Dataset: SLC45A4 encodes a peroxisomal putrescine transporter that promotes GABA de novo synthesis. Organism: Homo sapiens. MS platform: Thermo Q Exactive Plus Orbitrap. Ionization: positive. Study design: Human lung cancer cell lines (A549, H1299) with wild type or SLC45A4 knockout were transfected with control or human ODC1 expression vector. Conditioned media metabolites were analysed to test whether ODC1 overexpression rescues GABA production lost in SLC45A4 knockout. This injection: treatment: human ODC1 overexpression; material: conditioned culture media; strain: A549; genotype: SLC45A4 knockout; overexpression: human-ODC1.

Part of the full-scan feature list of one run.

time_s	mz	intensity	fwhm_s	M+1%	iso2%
944	296.170	4.9e4	168	-	-
944	113.054	4.3e4	7	-	-
944	128.107	4.0e4	22	-	-
945	146.081	1.2e5	139	-	-
945	160.097	6.6e4	159	-	-
945	202.107	5.2e4	102	-	-
945	154.086	5.1e4	114	-	-
945	117.030	4.8e4	67	-	-
945	135.102	4.6e4	5	-	-
945	162.076	1.9e5	85	-	-
945	262.907	8.6e4	57	-	-
945	318.264	5.6e4	354	-	-
945	146.092	5.2e4	37	-	-
945	266.124	4.6e4	39	-	-
945	237.196	4.4e4	6	-	-
946	254.160	1.8e5	366	-	-
946	548.364	1.2e5	243	-	-
946	161.081	1.1e5	398	-	-
946	100.051	5.1e4	143	-	-
946	227.089	5.0e4	12	-	-
946	206.129	4.5e4	11	-	-
946	132.077	8.3e4	134	-	-
946	199.046	5.8e4	82	-	-
946	182.081	5.3e4	38	-	-
946	188.092	5.8e4	173	-	-
946	176.092	4.8e4	78	-	-
947	148.060	6.2e4	74	-	-
947	216.123	4.6e4	24	-	-
947	228.123	8.0e4	92	-	-
947	173.092	4.1e4	4	-	-
947	237.133	6.7e4	163	-	-
948	76.076	4.7e4	39	-	-
948	113.035	9.5e4	44	-	-
948	189.123	4.8e4	25	-	-
948	198.062	4.0e4	5	-	-
948	195.114	6.9e4	4	-	-
948	208.118	6.5e4	167	-	-
948	724.468	4.5e4	3	-	-
949	222.062	9.1e4	26	-	-
949	158.067	4.3e4	14	-	-
949	144.040	2.7e5	81	-	-
949	174.113	1.2e5	156	-	-
949	164.092	9.3e4	103	-	-
949	459.304	8.1e4	37	-	-
949	169.086	7.4e4	137	-	-
949	266.160	5.2e4	78	-	-
949	201.123	5.1e4	17	-	-
949	250.057	4.5e4	5	-	-
949	211.133	4.2e4	4	-	-
949	188.128	2.3e5	166	-	-
949	305.159	1.4e5	142	-	-
949	180.087	7.0e4	86	-	-
949	159.076	5.9e4	86	-	-
949	158.056	4.9e4	64	-	-
949	280.175	4.9e4	36	-	-
949	190.107	4.6e4	24	-	-
949	183.113	4.1e4	36	-	-
950	525.344	4.0e4	4	-	-
950	254.123	1.1e5	384	-	-
950	144.066	4.6e4	69	-	-
950	147.076	2.0e5	72	-	-
950	86.061	1.6e5	157	-	-
950	141.041	1.2e5	25	-	-
950	176.103	7.8e4	23	-	-
950	117.066	5.5e4	170	-	-
950	365.106	5.1e4	17	-	-
951	209.078	4.3e4	18	-	-
952	226.165	4.8e4	72	-	-
952	210.097	1.1e5	151	-	-
952	195.114	7.4e4	4	-	-
952	481.317	6.4e4	169	-	-
952	114.067	5.7e4	161	-	-
952	133.061	4.5e4	19	-	-
952	227.212	4.4e4	10	-	-
952	123.085	8.5e4	143	-	-
952	249.073	8.1e4	75	-	-
952	175.108	6.3e4	149	-	-
952	220.118	6.2e4	550	-	-
952	139.075	4.1e4	11	-	-
953	106.050	6.8e4	67	-	-
953	112.040	5.3e4	129	-	-
953	148.097	2.5e5	174	-	-
953	90.055	1.9e5	128	-	-
953	341.252	9.3e4	152	-	-
953	150.076	5.8e4	156	-	-
953	126.055	4.1e4	4	-	-
953	451.288	4.0e4	2	-	-
953	415.278	1.0e5	155	-	-
953	416.286	9.3e4	235	-	-
953	147.065	6.3e4	148	-	-
953	240.925	5.9e4	52	-	-
953	227.089	4.9e4	13	-	-
953	168.066	4.8e4	45	-	-
953	429.275	4.6e4	3	-	-
954	143.056	1.1e5	50	-	-
954	300.892	7.7e4	81	-	-
954	110.072	6.5e4	115	-	-
954	262.165	5.1e4	124	-	-
954	446.260	4.0e4	10	-	-
954	207.159	4.0e4	5	-	-
